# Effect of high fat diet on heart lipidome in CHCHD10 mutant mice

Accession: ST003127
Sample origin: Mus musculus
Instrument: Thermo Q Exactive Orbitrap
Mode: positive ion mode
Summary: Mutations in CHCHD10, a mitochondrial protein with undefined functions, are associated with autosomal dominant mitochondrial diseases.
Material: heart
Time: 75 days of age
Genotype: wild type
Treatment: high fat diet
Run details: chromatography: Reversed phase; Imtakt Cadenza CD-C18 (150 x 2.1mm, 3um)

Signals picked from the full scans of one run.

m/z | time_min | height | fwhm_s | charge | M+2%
853.6452 | 20.30 | 7.7e5 | 12 | - | -
652.5373 | 20.30 | 4.2e5 | 12 | - | -
567.4972 | 20.30 | 4.2e5 | 11 | - | -
774.7493 | 20.30 | 3.6e5 | 7 | - | -
691.5259 | 20.32 | 6.6e6 | 16 | 1 | 17
1171.7534 | 20.32 | 5.7e6 | 12 | 1 | 29
669.5440 | 20.32 | 4.8e6 | 15 | 1 | 13
707.5003 | 20.32 | 2.7e6 | 18 | 1 | 19
825.6867 | 20.32 | 2.1e6 | 9 | 1 | 21
697.3642 | 20.32 | 1.4e6 | 7 | 1 | -
852.5862 | 20.32 | 1.1e6 | 9 | 1 | -
736.5869 | 20.34 | 2.6e6 | 11 | 1 | 20
741.5427 | 20.34 | 3.7e5 | 7 | - | -
651.5338 | 20.36 | 8.5e5 | 19 | - | -
922.2896 | 20.36 | 6.8e5 | 8 | 1 | 68
664.5719 | 20.36 | 3.9e5 | 12 | - | -
831.6537 | 20.36 | 3.6e5 | 7 | - | -
388.2920 | 20.36 | 3.4e5 | 6 | - | -
854.6604 | 20.38 | 1.0e6 | 10 | 1 | -
757.5926 | 20.38 | 3.5e5 | 12 | - | -
385.2733 | 20.38 | 3.5e5 | 9 | - | -
916.6780 | 20.40 | 2.2e6 | 9 | 1 | 24
850.6667 | 20.42 | 6.5e6 | 14 | 1 | 13
627.5337 | 20.42 | 3.7e6 | 10 | 1 | 12
876.6827 | 20.42 | 2.1e6 | 12 | 1 | -
818.5420 | 20.42 | 1.3e6 | 6 | 1 | -
742.5744 | 20.42 | 1.3e6 | 8 | 1 | -
311.2574 | 20.42 | 1.2e6 | 13 | 1 | -
905.7087 | 20.42 | 5.5e5 | 8 | 1 | -
881.7095 | 20.42 | 4.3e5 | 7 | - | -
914.7211 | 20.42 | 4.0e5 | 9 | 1 | -
821.6501 | 20.44 | 3.0e6 | 13 | - | -
798.6360 | 20.44 | 2.9e6 | 15 | - | -
842.5436 | 20.44 | 1.6e6 | 9 | 1 | -
1197.7695 | 20.44 | 1.3e6 | 10 | - | -
770.6025 | 20.44 | 9.6e5 | 10 | 1 | -
848.5532 | 20.44 | 9.6e5 | 12 | 1 | -
682.5965 | 20.44 | 4.8e5 | 8 | 1 | -
526.2923 | 20.44 | 4.0e5 | 8 | - | -
717.5411 | 20.46 | 1.2e6 | 16 | 1 | -
723.5106 | 20.46 | 3.9e5 | 21 | - | -
695.5598 | 20.46 | 3.9e5 | 14 | - | -
774.6340 | 20.48 | 7.0e6 | 7 | - | -
712.5862 | 20.48 | 5.7e6 | 16 | 1 | 22
610.5863 | 20.48 | 2.8e6 | 8 | 1 | 16
264.2677 | 20.48 | 1.1e6 | 9 | 1 | -
672.5556 | 20.48 | 9.1e5 | 9 | 1 | -
698.5701 | 20.48 | 4.4e5 | 8 | 1 | -
733.5146 | 20.48 | 3.6e5 | 14 | - | -
1181.0376 | 20.50 | 7.1e6 | 7 | 1 | 33
775.6364 | 20.50 | 5.7e6 | 8 | 1 | -
604.5060 | 20.50 | 4.0e6 | 10 | 1 | 12
593.5135 | 20.50 | 3.8e6 | 9 | 1 | -
667.6700 | 20.50 | 3.5e6 | 9 | 1 | 11
1132.0922 | 20.50 | 3.3e6 | 6 | 1 | 32
653.6542 | 20.50 | 3.2e6 | 9 | 1 | 15
890.6618 | 20.50 | 3.0e6 | 10 | 1 | -
530.5292 | 20.50 | 2.7e6 | 8 | 1 | -
624.6030 | 20.52 | 2.0e6 | 9 | 1 | 8
639.6379 | 20.52 | 1.1e6 | 8 | 1 | -
550.6275 | 20.52 | 1.0e6 | 17 | 1 | -
738.5791 | 20.52 | 7.2e5 | 7 | - | -
652.5859 | 20.52 | 6.9e5 | 9 | 1 | -
531.4073 | 20.54 | 2.6e6 | 259 | - | -
822.5997 | 20.54 | 2.4e6 | 9 | 1 | -
263.2364 | 20.54 | 9.0e5 | 10 | 1 | -
796.6186 | 20.54 | 5.1e5 | 8 | - | -
728.6017 | 20.54 | 5.0e5 | 10 | - | -
832.6562 | 20.54 | 4.0e5 | 19 | - | -
792.5890 | 20.55 | 9.4e5 | 8 | - | -
972.7332 | 20.55 | 8.8e5 | 10 | 1 | -
656.5817 | 20.55 | 4.3e5 | 15 | - | -
578.5120 | 20.55 | 3.9e5 | 8 | - | -
664.5825 | 20.57 | 3.5e6 | 23 | 1 | 14
678.6020 | 20.57 | 2.1e6 | 10 | 1 | -
700.4725 | 20.57 | 5.5e5 | 8 | - | -
552.5533 | 20.57 | 4.5e5 | 8 | - | -
720.6482 | 20.57 | 4.0e5 | 9 | 1 | -
538.5188 | 20.57 | 3.8e5 | 5 | - | -
962.7844 | 20.57 | 3.6e5 | 6 | - | -
1180.0909 | 20.59 | 2.5e6 | 8 | 1 | 36
994.7146 | 20.59 | 1.0e6 | 7 | 1 | -
726.4892 | 20.59 | 9.0e5 | 9 | 1 | -
709.4980 | 20.59 | 8.0e5 | 12 | 1 | -
692.6165 | 20.59 | 7.0e5 | 9 | - | -
698.5932 | 20.59 | 5.4e5 | 10 | - | -
826.6636 | 20.61 | 3.0e6 | 14 | 1 | -
808.6569 | 20.61 | 1.5e6 | 22 | - | -
679.6704 | 20.61 | 1.4e6 | 8 | 1 | -
618.5810 | 20.61 | 1.4e6 | 10 | 1 | -
600.5703 | 20.61 | 1.1e6 | 10 | 1 | -
556.5441 | 20.61 | 1.0e6 | 9 | 1 | -
740.5896 | 20.61 | 9.4e5 | 7 | 1 | -
799.6039 | 20.61 | 9.1e5 | 10 | - | -
641.5658 | 20.61 | 9.0e5 | 7 | - | -
1158.1078 | 20.61 | 6.5e5 | 8 | 1 | -
665.6529 | 20.61 | 4.6e5 | 8 | - | -
744.6250 | 20.63 | 4.3e6 | 12 | 1 | 11
624.2354 | 20.63 | 3.4e6 | 9 | 1 | 40
630.5216 | 20.63 | 2.5e6 | 9 | 1 | 19
